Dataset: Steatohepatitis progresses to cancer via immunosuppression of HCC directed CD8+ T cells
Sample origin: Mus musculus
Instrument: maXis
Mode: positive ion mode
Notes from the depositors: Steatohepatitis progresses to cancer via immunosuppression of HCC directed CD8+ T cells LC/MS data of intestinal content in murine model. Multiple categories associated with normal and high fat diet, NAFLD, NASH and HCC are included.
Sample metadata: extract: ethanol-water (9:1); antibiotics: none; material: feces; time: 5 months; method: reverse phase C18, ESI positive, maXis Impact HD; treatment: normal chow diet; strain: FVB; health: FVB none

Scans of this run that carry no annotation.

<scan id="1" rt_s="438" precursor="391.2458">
<mass>86.0957 111.0564 119.0912 123.0447 161.1346 209.8954 276.1512 375.2231 389.2865 391.2456</mass>
<rel_int>1573 1327 1357 1573 1636 1296 1636 1235 1266 9999</rel_int>
</scan>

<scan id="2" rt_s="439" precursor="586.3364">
<mass>158.0829 176.0892 220.0354 294.0720 313.2744 314.2810 514.2996 532.3018 568.3348 586.3345</mass>
<rel_int>4367 1694 883 954 9999 1182 847 3772 991 9486</rel_int>
</scan>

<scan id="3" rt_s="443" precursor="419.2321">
<mass>137.0475 139.0497 160.0502 357.1951 359.3218 386.1979 400.2931 401.2200 417.2757 419.2330</mass>
<rel_int>3906 2422 3632 2383 2617 4570 2500 5039 2617 9999</rel_int>
</scan>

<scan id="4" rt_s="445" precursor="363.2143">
<mass>95.0830 135.1187 199.1680 250.1049 261.0793 352.1642 361.2189 361.3125 361.3470 363.2167</mass>
<rel_int>502 558 520 688 539 558 1189 576 781 9999</rel_int>
</scan>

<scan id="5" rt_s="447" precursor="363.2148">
<mass>91.0546 124.0801 137.0451 215.1036 306.1418 346.2842 361.2393 361.2648 361.3203 363.2135</mass>
<rel_int>784 853 1451 784 760 691 1451 1267 853 9999</rel_int>
</scan>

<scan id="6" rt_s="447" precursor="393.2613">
<mass>123.0585 137.0428 152.0243 295.1176 335.1898 369.1920 391.2007 391.2436 391.3604 393.2620</mass>
<rel_int>283 383 291 283 591 308 383 1257 341 9999</rel_int>
</scan>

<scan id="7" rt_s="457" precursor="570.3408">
<mass>158.0803 176.0916 220.0378 276.0624 516.2676 516.3078 517.3104 545.3212 567.2586 570.3404</mass>
<rel_int>8080 1846 1600 2561 1412 6777 3125 1770 1732 9999</rel_int>
</scan>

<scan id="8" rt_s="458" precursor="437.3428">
<mass>119.0817 175.1442 189.1662 191.1832 201.1716 233.1503 254.2111 266.2896 435.3467 437.3402</mass>
<rel_int>2927 2195 2154 2683 2846 2236 2357 3008 2641 9999</rel_int>
</scan>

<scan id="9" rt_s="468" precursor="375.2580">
<mass>121.1031 123.1194 137.0462 151.0779 191.1054 205.0872 237.1863 355.2133 357.2449 373.2640</mass>
<rel_int>1507 1276 6088 9999 3767 1160 1449 1188 1391 1710</rel_int>
</scan>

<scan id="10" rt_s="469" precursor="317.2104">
<mass>119.0504 141.0910 167.1490 173.0346 262.1514 277.2167 296.1955 304.1787 308.0869 317.2068</mass>
<rel_int>1470 1388 1183 1224 1510 1592 1592 1428 1510 9999</rel_int>
</scan>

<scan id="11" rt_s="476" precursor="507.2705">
<mass>104.1075 176.9957 184.0752 195.0017 313.2725 337.2749 365.3024 467.3562 504.3753 507.2716</mass>
<rel_int>2907 2127 6152 3425 2091 1130 1431 1875 1058 9999</rel_int>
</scan>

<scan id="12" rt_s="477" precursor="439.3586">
<mass>121.0991 140.0694 147.1166 153.1290 159.1177 171.1234 175.1497 201.1654 221.1921 241.1992</mass>
<rel_int>9228 7384 7231 7384 8921 7997 8304 9075 9999 9075</rel_int>
</scan>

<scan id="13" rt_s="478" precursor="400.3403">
<mass>85.0244 126.0506 137.0460 139.0428 145.1029 253.1973 291.2367 336.7265 352.2978 400.3394</mass>
<rel_int>1712 769 3547 1836 745 843 745 868 2059 9999</rel_int>
</scan>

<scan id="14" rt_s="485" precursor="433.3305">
<mass>147.1154 255.2042 273.2242 274.2303 309.2649 337.2763 415.3213 416.3163 431.3185 433.3298</mass>
<rel_int>1763 3498 5810 2561 2121 2617 2286 1929 5014 9999</rel_int>
</scan>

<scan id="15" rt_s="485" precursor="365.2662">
<mass>123.0439 126.0237 248.0024 307.2538 318.3440 342.9084 347.2610 363.2469 363.3358 365.2683</mass>
<rel_int>1920 948 923 923 948 1047 1047 4414 1621 9999</rel_int>
</scan>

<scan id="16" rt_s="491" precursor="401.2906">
<mass>85.0305 135.1187 137.0468 223.1745 340.2938 384.3091 385.3195 399.2776 399.3229 401.2926</mass>
<rel_int>737 699 9999 599 537 662 874 1086 1498 4980</rel_int>
</scan>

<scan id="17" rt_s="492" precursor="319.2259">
<mass>192.9539 217.0956 217.1458 244.9456 249.1449 255.1533 276.1825 305.6890 317.2061 319.2246</mass>
<rel_int>480 534 605 747 534 623 516 516 871 9999</rel_int>
</scan>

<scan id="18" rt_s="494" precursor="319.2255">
<mass>164.0742 203.1864 225.1351 230.9829 272.0671 275.1317 299.1864 305.1365 317.2123 319.2265</mass>
<rel_int>508 662 530 662 574 640 662 751 1126 9999</rel_int>
</scan>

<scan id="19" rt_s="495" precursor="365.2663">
<mass>88.1159 123.0441 149.0598 150.0630 300.1060 345.2813 346.2841 363.2471 363.3423 365.2676</mass>
<rel_int>412 1870 1620 326 336 930 460 2234 345 9999</rel_int>
</scan>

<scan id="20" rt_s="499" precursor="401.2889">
<mass>123.1198 137.0458 138.0446 151.0747 177.0919 191.1100 223.0762 399.3112 399.3577 401.2940</mass>
<rel_int>1070 9999 1543 2119 1338 1770 926 1255 1008 7157</rel_int>
</scan>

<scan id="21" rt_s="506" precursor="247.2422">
<mass>81.0720 95.0842 96.0890 121.1033 135.1163 148.0828 151.0256 186.0212 216.9695 247.2409</mass>
<rel_int>1511 785 756 1308 727 1570 843 843 1075 9999</rel_int>
</scan>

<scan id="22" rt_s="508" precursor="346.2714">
<mass>93.0700 99.1124 117.0718 119.0793 196.0925 215.1871 257.7973 324.6679 328.1606 346.2702</mass>
<rel_int>714 810 676 618 695 734 888 734 618 9999</rel_int>
</scan>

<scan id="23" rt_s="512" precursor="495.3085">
<mass>95.0863 98.9849 155.0109 173.0237 229.0470 247.0588 305.2881 327.2947 493.3124 495.3065</mass>
<rel_int>998 1462 9999 3840 6493 1551 1312 868 1100 6030</rel_int>
</scan>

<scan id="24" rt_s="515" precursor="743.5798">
<mass>184.0746 201.1583 321.2397 323.2555 324.2620 443.3143 444.3204 445.3208 461.3225 462.3271</mass>
<rel_int>468 539 1531 3283 642 9999 2624 436 1769 785</rel_int>
</scan>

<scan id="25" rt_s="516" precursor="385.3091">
<mass>121.0527 149.1322 163.1513 177.1645 229.1941 338.3393 383.2252 383.2720 383.3339 385.3060</mass>
<rel_int>2114 1936 3513 2293 2866 1899 1971 2866 2114 9999</rel_int>
</scan>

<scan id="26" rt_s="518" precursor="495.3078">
<mass>83.0846 98.9836 155.0119 173.0208 229.0467 247.0566 305.2838 339.2865 493.3129 495.3021</mass>
<rel_int>987 1914 9999 4470 4543 1062 1074 1222 1321 7939</rel_int>
</scan>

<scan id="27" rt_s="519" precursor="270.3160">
<mass>85.1003 86.1046 187.0787 188.0815 228.1160 230.1143 238.0375 239.1194 251.1172 270.3146</mass>
<rel_int>257 224 143 187 265 253 147 790 1149 9999</rel_int>
</scan>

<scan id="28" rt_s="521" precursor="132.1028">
<mass>86.0965 132.1024</mass>
<rel_int>9999 6161</rel_int>
</scan>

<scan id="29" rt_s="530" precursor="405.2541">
<mass>95.0846 123.0429 137.0474 149.0600 203.1174 349.1953 387.2867 403.2395 403.3041 405.2507</mass>
<rel_int>2101 6952 6152 2101 2634 5707 3047 3047 3549 9999</rel_int>
</scan>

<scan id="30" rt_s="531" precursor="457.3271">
<mass>135.1176 269.2313 291.2330 311.2616 325.3133 334.6802 350.7046 441.3428 455.3257 457.3282</mass>
<rel_int>575 785 505 491 701 561 491 926 1206 9999</rel_int>
</scan>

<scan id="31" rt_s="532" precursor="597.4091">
<mass>99.0403 123.0425 146.0380 337.2487 367.1920 403.3560 421.3693 594.4465 595.3931 597.4125</mass>
<rel_int>2785 1100 572 879 557 557 1451 923 557 9999</rel_int>
</scan>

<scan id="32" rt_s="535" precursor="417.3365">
<mass>109.1039 124.1159 137.0599 138.0622 177.0864 213.1673 392.9304 407.2678 415.3179 417.3329</mass>
<rel_int>1526 1299 9999 1186 1694 1214 1271 1243 1440 7089</rel_int>
</scan>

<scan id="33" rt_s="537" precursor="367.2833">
<mass>81.0715 164.0663 263.2274 327.2234 333.2804 345.2470 365.2275 365.2630 365.3242 367.2818</mass>
<rel_int>240 206 206 226 233 220 364 1352 213 9999</rel_int>
</scan>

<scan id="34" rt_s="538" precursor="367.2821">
<mass>83.0852 122.0340 168.0683 225.1029 339.2292 355.2241 361.2697 365.1239 365.2676 367.2805</mass>
<rel_int>196 320 235 189 228 294 222 215 1279 9999</rel_int>
</scan>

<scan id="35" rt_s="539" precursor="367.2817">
<mass>138.0551 147.1221 177.0552 207.0710 304.1613 330.2368 337.2033 365.2642 365.2908 367.2822</mass>
<rel_int>243 235 259 330 228 228 275 1648 816 9999</rel_int>
</scan>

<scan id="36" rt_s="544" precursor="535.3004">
<mass>176.9941 195.0047 341.3046 443.2596 517.2928 532.3792 533.2855 533.3243 533.4232 535.2992</mass>
<rel_int>748 3586 2080 778 758 1020 671 641 807 9999</rel_int>
</scan>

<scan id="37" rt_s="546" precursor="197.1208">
<mass>81.0681 93.0699 107.0902 121.1052 131.0016 149.0126 150.0133 167.0217 185.0340 197.1217</mass>
<rel_int>1721 1135 1282 1099 3003 9999 1135 4577 1941 8935</rel_int>
</scan>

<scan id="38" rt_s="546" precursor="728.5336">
<mass>206.1254 337.2033 374.2588 374.7611 375.2616 377.2670 378.2682 551.3970 551.8992 552.4030</mass>
<rel_int>676 2220 8754 5410 1650 9999 1494 5141 4494 1500</rel_int>
</scan>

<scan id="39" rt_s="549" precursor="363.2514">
<mass>95.0852 149.0334 149.1386 169.1078 221.0795 235.1386 236.1249 361.2313 361.3579 363.2473</mass>
<rel_int>792 1504 976 976 792 792 897 3034 1187 9999</rel_int>
</scan>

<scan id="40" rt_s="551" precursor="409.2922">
<mass>123.0445 124.0495 163.0719 183.0442 335.1666 362.3188 389.3058 390.3105 407.3169 409.2920</mass>
<rel_int>8080 915 502 1409 757 572 9999 3203 7280 7358</rel_int>
</scan>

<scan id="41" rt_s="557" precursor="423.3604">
<mass>93.0708 107.0847 121.1006 177.1687 201.1667 203.1810 257.2222 421.2313 421.3519 423.3649</mass>
<rel_int>1086 1188 1373 1763 1476 2049 1352 1229 1660 9999</rel_int>
</scan>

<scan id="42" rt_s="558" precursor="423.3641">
<mass>95.0837 133.1010 157.0921 161.1332 187.1507 201.0708 269.2240 421.2655 421.3267 423.3595</mass>
<rel_int>1647 1916 1496 1527 1677 1377 1647 1407 1556 9999</rel_int>
</scan>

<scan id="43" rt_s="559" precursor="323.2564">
<mass>95.0849 251.2581 259.1572 278.2505 279.2485 284.1275 308.2896 311.1613 321.2502 323.2562</mass>
<rel_int>1027 822 822 3835 1073 753 799 822 1393 9999</rel_int>
</scan>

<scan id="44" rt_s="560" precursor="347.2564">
<mass>123.0419 167.1037 168.0644 229.1606 235.2026 248.1458 303.1790 314.1612 345.2407 347.2576</mass>
<rel_int>571 529 529 676 676 634 571 571 1374 9999</rel_int>
</scan>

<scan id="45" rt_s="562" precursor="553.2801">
<mass>184.0722 313.2731 437.2217 451.2447 452.2569 462.2380 550.2504 551.2667 551.3513 553.2811</mass>
<rel_int>1455 530 552 724 507 865 925 2663 485 9999</rel_int>
</scan>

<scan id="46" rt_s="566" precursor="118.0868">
<mass>96.5040 118.0878</mass>
<rel_int>1492 9999</rel_int>
</scan>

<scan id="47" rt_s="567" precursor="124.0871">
<mass>122.8933 123.0923 124.0368 124.0872</mass>
<rel_int>435 1621 2411 9999</rel_int>
</scan>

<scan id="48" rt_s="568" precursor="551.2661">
<mass>184.0741 393.2102 407.2261 435.2185 494.2385 509.2459 523.2713 549.2531 549.3848 551.2662</mass>
<rel_int>809 796 600 679 587 548 1063 893 803 9999</rel_int>
</scan>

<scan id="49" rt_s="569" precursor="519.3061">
<mass>135.1151 138.8653 176.9911 195.0069 251.0197 427.2556 516.3335 516.3722 517.3523 519.3063</mass>
<rel_int>887 612 2003 1957 1315 887 780 826 1406 9999</rel_int>
</scan>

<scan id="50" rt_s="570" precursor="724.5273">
<mass>184.0733 267.2905 361.2736 362.2778 364.2658 484.2802 721.4978 722.4537 722.5202 724.5217</mass>
<rel_int>6825 3269 9999 2512 6161 2654 5878 2275 2844 9950</rel_int>
</scan>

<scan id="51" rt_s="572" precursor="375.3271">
<mass>97.1044 123.0445 137.0462 165.0957 239.1001 253.1110 296.1636 373.2107 373.2748 375.3239</mass>
<rel_int>630 9999 594 557 983 557 630 668 965 6049</rel_int>
</scan>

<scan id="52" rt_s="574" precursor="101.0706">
<mass>89.0129 101.0718</mass>
<rel_int>1189 9999</rel_int>
</scan>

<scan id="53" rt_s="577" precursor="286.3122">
<mass>139.0086 211.0617 211.2305 243.2316 243.2785 262.2484 268.2958 281.9953 286.3130</mass>
<rel_int>752 752 789 677 1390 1090 977 489 9999</rel_int>
</scan>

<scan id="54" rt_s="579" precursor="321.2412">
<mass>179.1415 193.0060 237.1097 277.2208 287.2390 295.1559 296.7213 319.1396 319.2168 321.2393</mass>
<rel_int>721 397 471 1456 441 515 588 529 618 9999</rel_int>
</scan>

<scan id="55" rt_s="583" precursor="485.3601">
<mass>180.0291 184.0692 318.1790 321.2766 429.3936 482.3648 482.3918 483.3189 483.3698 485.3600</mass>
<rel_int>327 327 364 1476 411 971 840 616 2932 9999</rel_int>
</scan>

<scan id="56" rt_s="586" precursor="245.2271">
<mass>79.0573 107.0898 117.0519 119.0847 145.1004 147.1155 148.1234 164.9830 189.1738 245.2241</mass>
<rel_int>682 637 591 795 591 614 1295 614 954 9999</rel_int>
</scan>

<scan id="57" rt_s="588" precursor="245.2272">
<mass>119.0846 121.0804 124.0854 133.0941 149.1394 152.0527 160.1270 189.0840 207.1244 245.2281</mass>
<rel_int>1124 1085 1124 1163 1047 1318 1318 1279 1047 9999</rel_int>
</scan>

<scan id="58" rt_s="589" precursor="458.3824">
<mass>132.1017 153.0977 163.1123 165.0914 166.0946 295.3042 357.2936 411.2205 441.3518 456.3723</mass>
<rel_int>9999 2090 2537 9753 3283 2686 2287 3134 2587 2487</rel_int>
</scan>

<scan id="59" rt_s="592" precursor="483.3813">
<mass>97.1029 149.1312 217.1285 321.2743 450.2843 453.3689 454.3758 481.2900 481.3640 483.3799</mass>
<rel_int>154 178 162 514 182 405 474 219 1903 9999</rel_int>
</scan>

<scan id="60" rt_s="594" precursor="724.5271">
<mass>184.0727 266.2877 361.2710 362.2857 364.2287 364.2595 367.2881 380.2753 583.5114 724.5251</mass>
<rel_int>5541 1756 9999 3276 1892 6078 1722 1722 5707 9730</rel_int>
</scan>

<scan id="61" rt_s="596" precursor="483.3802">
<mass>177.0923 193.8622 448.2688 453.3701 473.3446 480.3651 481.2517 481.3208 481.3665 483.3797</mass>
<rel_int>292 284 276 779 324 373 316 949 2661 9999</rel_int>
</scan>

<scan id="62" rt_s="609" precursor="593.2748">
<mass>321.2449 447.2282 460.2281 505.2260 533.2548 534.2712 591.2614 591.3826 591.4593 593.2753</mass>
<rel_int>760 530 675 889 1606 624 948 760 6762 9999</rel_int>
</scan>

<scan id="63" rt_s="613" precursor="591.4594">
<mass>293.2063 321.2431 446.2185 459.2214 505.2196 506.2242 533.2540 588.3385 589.4778 591.4598</mass>
<rel_int>587 502 548 392 463 444 1330 392 763 9999</rel_int>
</scan>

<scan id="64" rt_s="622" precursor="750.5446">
<mass>97.1009 133.0979 184.0757 185.0737 361.2722 362.2768 390.2768 747.5405 748.5134 750.5398</mass>
<rel_int>1766 1794 6835 1766 9970 2507 3076 1709 1482 9999</rel_int>
</scan>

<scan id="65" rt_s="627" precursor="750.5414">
<mass>123.1197 157.1037 184.0740 361.2776 362.2745 390.2818 609.5378 610.5354 747.5132 750.5408</mass>
<rel_int>1189 1075 3886 3755 1226 2490 2605 1359 1698 9999</rel_int>
</scan>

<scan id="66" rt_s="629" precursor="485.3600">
<mass>307.3038 352.3213 357.2462 377.3071 403.9913 443.2179 482.2869 482.3615 483.3505 485.3581</mass>
<rel_int>406 406 406 271 280 348 773 686 6694 9999</rel_int>
</scan>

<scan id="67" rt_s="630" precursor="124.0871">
<mass>80.0477 83.0588 124.0854</mass>
<rel_int>615 677 9999</rel_int>
</scan>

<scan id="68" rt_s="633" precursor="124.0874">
<mass>83.0593 124.0874</mass>
<rel_int>618 9999</rel_int>
</scan>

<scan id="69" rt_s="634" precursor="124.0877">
<mass>100.0586 124.0882</mass>
<rel_int>429 9999</rel_int>
</scan>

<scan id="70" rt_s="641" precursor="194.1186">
<mass>193.1371 193.8547 193.9985 194.1183</mass>
<rel_int>668 494 1308 9999</rel_int>
</scan>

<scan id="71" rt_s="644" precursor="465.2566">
<mass>172.1059 341.3064 427.3538 431.2736 432.2693 445.3737 446.3657 462.3309 463.3786 465.2559</mass>
<rel_int>1175 1981 1820 2004 1152 1313 1175 1221 1981 9999</rel_int>
</scan>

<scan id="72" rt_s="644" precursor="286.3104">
<mass>85.0985 201.1297 228.0840 229.1596 264.9578 284.2907 286.3140</mass>
<rel_int>859 1146 974 573 745 630 9999</rel_int>
</scan>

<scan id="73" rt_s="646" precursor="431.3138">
<mass>123.0454 223.0978 413.3469 414.2425 414.3453 415.3538 429.1851 429.2726 429.3802 431.3116</mass>
<rel_int>3435 820 1128 1077 1692 1897 769 1025 871 9999</rel_int>
</scan>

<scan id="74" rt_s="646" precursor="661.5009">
<mass>163.1470 337.2385 338.2361 347.2601 348.2557 658.4584 658.5049 659.3953 659.4904 661.4984</mass>
<rel_int>347 6274 1134 918 455 386 702 393 1312 9999</rel_int>
</scan>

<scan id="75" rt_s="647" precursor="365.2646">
<mass>81.0669 85.0643 149.0249 217.0403 252.2700 262.2586 271.1340 280.2632 282.2274 365.2635</mass>
<rel_int>1769 868 1672 1093 900 900 868 1029 964 9999</rel_int>
</scan>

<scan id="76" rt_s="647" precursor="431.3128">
<mass>123.0475 173.0849 230.1870 328.1407 347.3317 371.3498 406.3060 417.2554 429.3658 431.3101</mass>
<rel_int>1115 1115 1439 1223 1330 1870 1511 1798 3130 9999</rel_int>
</scan>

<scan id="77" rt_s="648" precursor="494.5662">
<mass>232.1255 235.1504 250.2963 288.1992 367.3244 479.3809 492.3378 492.5521 492.8074 494.5639</mass>
<rel_int>373 423 361 348 323 348 373 373 435 9999</rel_int>
</scan>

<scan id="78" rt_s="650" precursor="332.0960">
<mass>121.1033 131.0899 151.0767 194.0452 210.0750 237.1803 272.0732 314.0829 316.0580 332.0944</mass>
<rel_int>1163 1163 1279 698 698 698 1550 930 853 9999</rel_int>
</scan>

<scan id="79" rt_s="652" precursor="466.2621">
<mass>202.1238 263.1210 375.2030 410.1950 416.2488 417.2570 418.2561 431.2726 432.2679 466.2581</mass>
<rel_int>2268 2315 1790 1479 3603 1694 1671 3271 2124 9999</rel_int>
</scan>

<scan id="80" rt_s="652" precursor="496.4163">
<mass>328.2272 479.3900 480.3471 493.2906 493.3609 494.3683 494.4971 494.5674 494.6921 496.4178</mass>
<rel_int>612 422 433 464 581 982 454 9999 433 3401</rel_int>
</scan>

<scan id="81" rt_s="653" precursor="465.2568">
<mass>215.1276 229.1320 263.1235 418.2609 431.2785 432.2738 445.3691 463.3569 463.3999 465.2554</mass>
<rel_int>1498 1610 1417 982 1706 2286 918 2319 1175 9999</rel_int>
</scan>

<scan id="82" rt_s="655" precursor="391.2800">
<mass>138.1342 150.0558 295.0743 323.2726 365.2356 383.3708 385.3018 389.1970 389.2606 391.2845</mass>
<rel_int>821 680 727 727 1103 751 704 1338 2771 9999</rel_int>
</scan>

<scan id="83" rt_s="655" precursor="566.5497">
<mass>264.2689 265.2749 280.2615 312.3255 548.5382 549.5316 563.3893 564.3533 564.4203 566.5486</mass>
<rel_int>4248 2374 1872 2207 3979 2408 2641 1972 1972 9999</rel_int>
</scan>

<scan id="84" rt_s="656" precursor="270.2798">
<mass>83.0847 230.2021 253.1008 270.2778</mass>
<rel_int>550 1055 871 9999</rel_int>
</scan>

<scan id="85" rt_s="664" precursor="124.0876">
<mass>78.0136 124.0879</mass>
<rel_int>525 9999</rel_int>
</scan>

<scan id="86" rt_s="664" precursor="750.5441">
<mass>135.1183 184.0739 361.2722 362.2733 390.2752 609.5345 611.5361 612.5460 748.5261 750.5354</mass>
<rel_int>2047 3625 9677 2309 5644 2309 3156 2076 3479 9999</rel_int>
</scan>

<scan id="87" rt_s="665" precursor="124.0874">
<mass>106.0776 124.0868</mass>
<rel_int>309 9999</rel_int>
</scan>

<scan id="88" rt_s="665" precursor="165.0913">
<mass>121.0885 122.0704 124.0825 126.0765 137.0824 137.0991 138.1010 148.0856 165.0899</mass>
<rel_int>1224 1308 3755 1266 1224 1477 970 506 9999</rel_int>
</scan>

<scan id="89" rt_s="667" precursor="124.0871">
<mass>80.0421 124.0879</mass>
<rel_int>509 9999</rel_int>
</scan>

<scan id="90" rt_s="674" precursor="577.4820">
<mass>147.1183 179.1451 295.2270 387.2009 412.3604 447.3467 575.3262 575.3599 575.4254 577.4792</mass>
<rel_int>2888 1516 1263 1444 1263 1444 1553 2021 1300 9999</rel_int>
</scan>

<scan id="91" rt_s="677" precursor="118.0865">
<mass>116.9708 117.0623 118.0505 118.0870</mass>
<rel_int>810 1396 1261 9999</rel_int>
</scan>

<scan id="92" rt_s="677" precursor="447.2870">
<mass>165.0889 183.0414 323.3115 389.2301 391.2354 429.3781 430.3712 444.3616 445.3948 447.2879</mass>
<rel_int>2812 964 997 964 675 771 900 820 1110 9999</rel_int>
</scan>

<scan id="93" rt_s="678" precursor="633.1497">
<mass>216.1420 225.0445 225.0665 227.0473 268.7130 373.1004 630.4818 631.4423 631.5075 633.1479</mass>
<rel_int>332 377 320 364 320 428 825 787 409 9999</rel_int>
</scan>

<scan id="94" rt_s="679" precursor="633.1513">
<mass>223.0634 224.0609 226.0439 357.0674 372.0957 373.1007 374.0982 447.1173 631.4579 633.1497</mass>
<rel_int>204 154 168 273 191 490 243 251 375 9999</rel_int>
</scan>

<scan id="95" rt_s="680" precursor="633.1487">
<mass>355.0636 371.1049 372.1004 373.1004 374.1011 447.1173 630.4284 630.4700 631.4555 633.1484</mass>
<rel_int>198 176 364 574 214 180 166 178 328 9999</rel_int>
</scan>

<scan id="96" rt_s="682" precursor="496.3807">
<mass>94.1292 159.1134 202.1292 382.2428 436.3177 494.2089 494.3987 494.4861 494.5657 496.3777</mass>
<rel_int>492 530 478 595 530 453 504 608 9999 5756</rel_int>
</scan>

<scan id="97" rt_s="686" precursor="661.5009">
<mass>124.1250 279.2253 369.3574 495.2704 658.5223 659.3832 659.4380 659.4852 659.5466 661.5021</mass>
<rel_int>71 87 86 120 96 62 135 251 77 9999</rel_int>
</scan>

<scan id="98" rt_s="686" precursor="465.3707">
<mass>190.0797 216.1797 230.0844 310.1692 433.3386 463.2656 463.3193 463.3589 463.4068 465.3724</mass>
<rel_int>447 447 568 465 465 637 516 1842 482 9999</rel_int>
</scan>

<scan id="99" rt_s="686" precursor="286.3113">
<mass>85.0999 86.0593 187.1158 214.0681 233.9004 258.8859 279.9529 284.2962</mass>
<rel_int>2500 3152 2826 1738 1195 1738 3584 9999</rel_int>
</scan>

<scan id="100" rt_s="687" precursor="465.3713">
<mass>79.0585 135.1166 226.9493 297.0876 437.3754 450.3491 462.3833 463.2664 463.3524 465.3730</mass>
<rel_int>742 320 378 334 363 378 654 494 1831 9999</rel_int>
</scan>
